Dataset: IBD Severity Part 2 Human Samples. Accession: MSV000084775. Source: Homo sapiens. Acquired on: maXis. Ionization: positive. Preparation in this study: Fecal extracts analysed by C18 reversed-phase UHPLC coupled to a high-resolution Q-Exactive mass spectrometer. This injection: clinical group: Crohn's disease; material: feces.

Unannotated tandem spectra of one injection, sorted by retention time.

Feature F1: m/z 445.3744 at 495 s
strong (>30%): 165.091
medium (5-30%): 69.070 83.086 137.097 149.097 163.112 166.095 175.113 177.091 191.108 203.107 205.123 231.140
weak (<5%): 97.100 139.075 189.091 219.136 427.365

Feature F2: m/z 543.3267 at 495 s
strong (>30%): 485.360
medium (5-30%): 80.947 200.947 301.205 325.205 341.233 343.220 486.362 503.306 511.308
weak (<5%): 82.944 137.059 311.292 344.252 485.298 486.303 487.367 501.318

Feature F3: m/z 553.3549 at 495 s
strong (>30%): 485.361 486.365
medium (5-30%): 487.363 550.633 551.629
weak (<5%): 159.101 260.167 483.290

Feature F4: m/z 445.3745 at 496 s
strong (>30%): 165.091
medium (5-30%): 69.070 83.087 95.086 109.102 137.098 149.096 163.112 166.096 177.093 191.108 203.107 205.122 219.137 231.138 427.353
weak (<5%): 189.092 217.122

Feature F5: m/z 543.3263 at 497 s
strong (>30%): 485.358 486.368
medium (5-30%): 80.948 123.040 183.055 267.058 279.235 283.192 283.263 325.202 331.166 341.233 541.387
weak (<5%): 82.940 251.126 307.193 343.216

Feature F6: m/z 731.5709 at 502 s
strong (>30%): 357.278 728.460 728.963
medium (5-30%): 175.147 293.196 301.216 339.269 358.284 485.359 486.361 713.542 729.463 729.958
weak (<5%): 249.188

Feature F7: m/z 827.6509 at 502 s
strong (>30%): 381.315 399.325
medium (5-30%): 253.196 357.281 363.311 365.152 369.198 382.317 400.331 485.366 486.365 738.599 755.596 756.609 757.596 773.597 825.371
weak (<5%): 367.191

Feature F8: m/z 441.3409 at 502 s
strong (>30%): 165.092
medium (5-30%): 80.950 95.084 109.103 135.080 135.121 149.094 161.128 163.113 177.091 186.102 191.111 199.111 205.124 331.224 399.324 427.355 441.338

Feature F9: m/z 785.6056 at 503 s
strong (>30%): 357.278 358.285 485.361
medium (5-30%): 196.073 325.121 355.262 486.361

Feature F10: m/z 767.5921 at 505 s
strong (>30%): 357.279
medium (5-30%): 215.182 221.155 235.168 339.270 355.261 356.268 358.284 359.294
weak (<5%): 119.086 161.136 287.200 311.234 337.256 341.281 374.272 485.365 765.540

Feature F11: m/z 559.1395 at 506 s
strong (>30%): 119.084 123.115 225.059 301.064 301.214 302.056 302.218 357.069 358.067

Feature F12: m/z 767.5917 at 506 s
strong (>30%): 357.280
medium (5-30%): 161.135 339.270 355.262 356.264 358.282 373.271 374.278 765.498
weak (<5%): 109.102 175.134 187.149 189.161 201.167 275.203 359.290 485.358 765.993

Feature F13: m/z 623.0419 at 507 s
strong (>30%): 477.990 540.007 558.017
medium (5-30%): 269.935 287.947 331.951 351.961 393.973 395.962 413.975 415.973 455.988 457.976 475.995 478.986 541.010

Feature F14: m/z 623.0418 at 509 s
strong (>30%): 540.006
medium (5-30%): 125.990 331.953 351.967 393.968 413.985 415.973 455.984 475.994 477.991 541.010 558.016
weak (<5%): 168.003 289.939 373.966 395.971 457.983 478.988

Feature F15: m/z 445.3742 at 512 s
strong (>30%): 165.092
medium (5-30%): 79.058 95.084 97.101 109.101 135.118 137.095 149.098 162.097 163.072 163.112 166.094 175.112 177.089 187.113 191.104 205.125 231.135

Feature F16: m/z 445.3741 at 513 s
strong (>30%): 165.091
medium (5-30%): 95.090 97.104 123.040 149.097 166.093 171.116 177.088 191.108 201.129 203.108 203.146 204.118 205.124 399.326
weak (<5%): 199.112 231.135 293.116

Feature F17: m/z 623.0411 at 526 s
strong (>30%): 477.990 540.008
medium (5-30%): 331.962 349.962 351.959 353.964 393.970 395.968 413.979 415.972 455.987 475.998 494.009 496.000 541.012 557.980 558.020
weak (<5%): 125.994

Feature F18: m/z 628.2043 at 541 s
strong (>30%): 223.063 355.066
medium (5-30%): 73.046 207.032 225.046 267.000 281.048 285.006 299.060 300.058 356.066 357.065 359.024 360.021 371.101 372.098 373.079 429.075

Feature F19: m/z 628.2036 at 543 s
strong (>30%): 223.062 285.010 299.061 355.067 356.065
medium (5-30%): 133.987 224.065 225.040 281.055 284.816 286.009 300.059 301.055 342.018 357.070 359.027 371.101 605.406

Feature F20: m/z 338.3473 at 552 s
strong (>30%): 69.069 81.069 83.085 93.070 95.085 97.064 97.100 100.075 107.085 111.080 114.090 121.100 135.116 149.132
medium (5-30%): 71.085 79.054 109.100 125.094

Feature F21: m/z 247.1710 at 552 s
strong (>30%): 124.085
medium (5-30%): 83.060 107.058 148.085 149.084 165.117

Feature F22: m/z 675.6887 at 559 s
strong (>30%): 338.337 339.344
medium (5-30%): 82.945 83.085 97.100 107.081 111.079 111.113 114.089 128.105 135.114 167.143 303.305 304.310 321.311 322.318 340.350 673.770

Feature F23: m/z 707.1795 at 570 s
strong (>30%): 158.964 223.064 342.771 355.066 356.077 357.061 360.030 704.535
medium (5-30%): 107.967 177.067 225.060 299.054 301.094 348.784 358.076 371.096 373.094 677.712

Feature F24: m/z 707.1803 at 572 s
strong (>30%): 147.064 190.853 223.061 225.063 283.053 299.058 301.061 302.062 302.820 303.020 342.769 356.067 357.071 358.064 359.024 430.086 578.935

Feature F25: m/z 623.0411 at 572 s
strong (>30%): 477.988 540.000
medium (5-30%): 331.949 353.957 393.969 413.972 415.971 455.985 475.992 478.996 541.000 558.017
weak (<5%): 559.006

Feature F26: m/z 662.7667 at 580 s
strong (>30%): 117.091 226.950 284.810 285.255 357.279 360.325 495.259 551.324 607.386 659.101 659.426
medium (5-30%): 81.030 184.888 190.899 197.070 359.026 552.333 660.914

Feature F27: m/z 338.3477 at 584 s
strong (>30%): 69.069 81.070 83.085 93.069 95.084 97.063 97.100 100.075 107.085 109.100 114.091 121.100 135.116
medium (5-30%): 86.061 111.080 128.106 149.131 296.330

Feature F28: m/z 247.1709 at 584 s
strong (>30%): 124.086
medium (5-30%): 66.032 83.061 107.060 125.088 148.085 230.890

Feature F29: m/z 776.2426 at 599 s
strong (>30%): 355.069 356.069 359.025 371.097 429.086
medium (5-30%): 223.064 224.062 225.039 281.051 285.010 297.081 299.060 341.016 357.071 372.102 373.096 445.116 446.117

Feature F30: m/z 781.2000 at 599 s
strong (>30%): 223.062 300.062 355.066 356.069 357.067 359.027
medium (5-30%): 73.046 224.065 281.048 298.079 299.057 301.060 360.027 362.021 371.097 372.101 373.095 431.085

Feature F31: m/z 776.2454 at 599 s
strong (>30%): 355.066 371.099
medium (5-30%): 223.060 281.050 285.007 297.082 299.060 300.059 341.017 356.068 357.071 359.024 372.097 373.100 429.084 430.085 445.116 447.113

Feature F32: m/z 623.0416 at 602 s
strong (>30%): 477.986 540.003
medium (5-30%): 284.813 331.958 351.956 391.974 393.972 413.974 415.972 455.986 457.986 475.995 478.985 541.008 558.013 559.015 621.418
weak (<5%): 267.939

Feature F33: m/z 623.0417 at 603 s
strong (>30%): 540.003
medium (5-30%): 125.989 290.922 331.949 351.957 393.967 413.975 415.967 455.983 457.982 475.990 477.988 541.011 558.013
weak (<5%): 353.951

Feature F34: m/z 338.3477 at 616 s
strong (>30%): 69.069 79.053 81.070 83.085 93.070 95.085 97.065 97.101 107.085 109.100 111.080 111.117 121.101 149.131
medium (5-30%): 100.075 114.093 125.097 128.107

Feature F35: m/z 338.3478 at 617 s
strong (>30%): 69.070 81.069 83.085 93.069 95.085 97.064 97.101 100.075 107.085 111.079 114.092 121.101 135.116
medium (5-30%): 79.054 109.100 123.116 149.132 163.147

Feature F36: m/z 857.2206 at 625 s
strong (>30%): 855.204
medium (5-30%): 225.060 299.075 355.067 356.071 357.066 360.029 371.102 373.101 429.087 431.076 447.119
weak (<5%): 167.058 233.175 282.054 358.065 374.095 430.074

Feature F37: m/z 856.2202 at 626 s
strong (>30%): 223.060 355.068 356.065 357.066 361.024 371.098 372.103 373.107 431.083
medium (5-30%): 299.057 300.062 301.058 358.065 359.030 359.063 374.097 429.084 447.117

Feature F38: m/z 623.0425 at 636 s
strong (>30%): 393.970 540.003 558.013
medium (5-30%): 115.964 125.991 289.943 333.946 351.958 413.973 415.970 416.956 455.986 475.990 477.987 478.973 493.999 541.003 621.418

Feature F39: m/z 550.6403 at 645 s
strong (>30%): 123.080 178.975 249.105 267.124 309.172 321.131 323.008 323.133 505.255 547.342

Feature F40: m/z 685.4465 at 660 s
strong (>30%): 107.968 158.960 197.079 209.078 216.919 226.948 389.186 682.454 682.788 683.352
medium (5-30%): 223.094 328.845 482.213 683.545

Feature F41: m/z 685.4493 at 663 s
strong (>30%): 139.034 218.920 237.112 291.157 395.168 546.261 667.439 682.462 682.797 683.443 683.636

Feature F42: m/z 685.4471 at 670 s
strong (>30%): 123.042 137.056 226.946 237.107 261.109 267.115 274.926 307.153 682.366

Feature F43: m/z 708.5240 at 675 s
strong (>30%): 495.265 551.326 607.388 608.389 663.447 664.449
medium (5-30%): 156.987 158.962 226.944 237.110 383.125 439.198 496.264 552.334 609.395 645.612 665.455 687.493

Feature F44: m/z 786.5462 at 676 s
strong (>30%): 122.096 124.086 607.384
medium (5-30%): 125.086 226.951 466.292 495.269 551.324 552.329 608.392 663.455 664.449 783.529 783.863
weak (<5%): 423.194 540.981 609.405 784.186

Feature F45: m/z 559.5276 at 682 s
strong (>30%): 64.977 82.945 90.977 158.963 195.101 216.922 218.920 226.954 499.277 557.496

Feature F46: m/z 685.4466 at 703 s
strong (>30%): 158.963 226.950
medium (5-30%): 90.978 123.039 156.987 215.029 216.920 225.112 235.127 275.019 295.116 323.154 367.147

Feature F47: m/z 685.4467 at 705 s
strong (>30%): 90.977 158.964 226.951 250.112 311.151 313.139 383.203 479.014 683.426 683.635

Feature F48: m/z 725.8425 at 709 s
strong (>30%): 685.434 686.438
medium (5-30%): 182.087 216.924 226.951 363.245 376.948 420.885 521.283 677.171 687.434 706.826 722.730 723.460
weak (<5%): 687.049 723.341

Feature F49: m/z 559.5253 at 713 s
strong (>30%): 559.519
medium (5-30%): 90.978 103.013 123.043 158.964 181.086 209.081 216.924 218.920 226.953 277.141 353.151 497.276

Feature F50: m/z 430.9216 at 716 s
strong (>30%): 90.977 158.964
medium (5-30%): 156.987 207.099 226.955 295.116 428.320 429.276 429.311
weak (<5%): 227.031

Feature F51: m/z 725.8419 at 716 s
strong (>30%): 226.949 685.433 686.435
medium (5-30%): 90.977 103.016 158.963 218.920 351.168 352.896 420.884 663.462 687.458 711.224 722.482 723.376 723.425

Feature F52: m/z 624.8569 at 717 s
strong (>30%): 622.031
medium (5-30%): 226.952 352.898 623.030
weak (<5%): 284.955

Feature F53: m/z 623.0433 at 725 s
strong (>30%): 216.923 226.950 540.004 558.015
medium (5-30%): 80.947 148.933 158.965 170.969 200.958 218.923 292.963 393.971 415.974 475.999 477.989 479.001 541.002 620.434

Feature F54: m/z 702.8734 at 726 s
strong (>30%): 226.951
medium (5-30%): 90.976 158.963 216.921 336.932 362.926 430.907
weak (<5%): 159.969 227.956 232.897 328.897

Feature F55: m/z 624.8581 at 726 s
strong (>30%): 622.028
medium (5-30%): 158.964 216.924 226.952 477.987 540.008 623.031
weak (<5%): 455.983 558.014

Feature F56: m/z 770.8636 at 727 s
strong (>30%): 226.952 362.927
medium (5-30%): 158.964 200.954 294.935 336.928 430.914
weak (<5%): 198.954 368.883 498.907

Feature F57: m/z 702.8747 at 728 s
strong (>30%): 226.952
medium (5-30%): 90.977 158.964 294.940 362.927 430.912
weak (<5%): 363.927

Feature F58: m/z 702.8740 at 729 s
strong (>30%): 226.952
medium (5-30%): 90.978 158.964 294.939 362.926 430.913
weak (<5%): 227.957

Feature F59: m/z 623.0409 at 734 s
strong (>30%): 540.005
medium (5-30%): 287.947 331.954 351.956 373.971 393.973 413.974 415.969 455.992 475.997 477.989 478.971 541.009 558.015
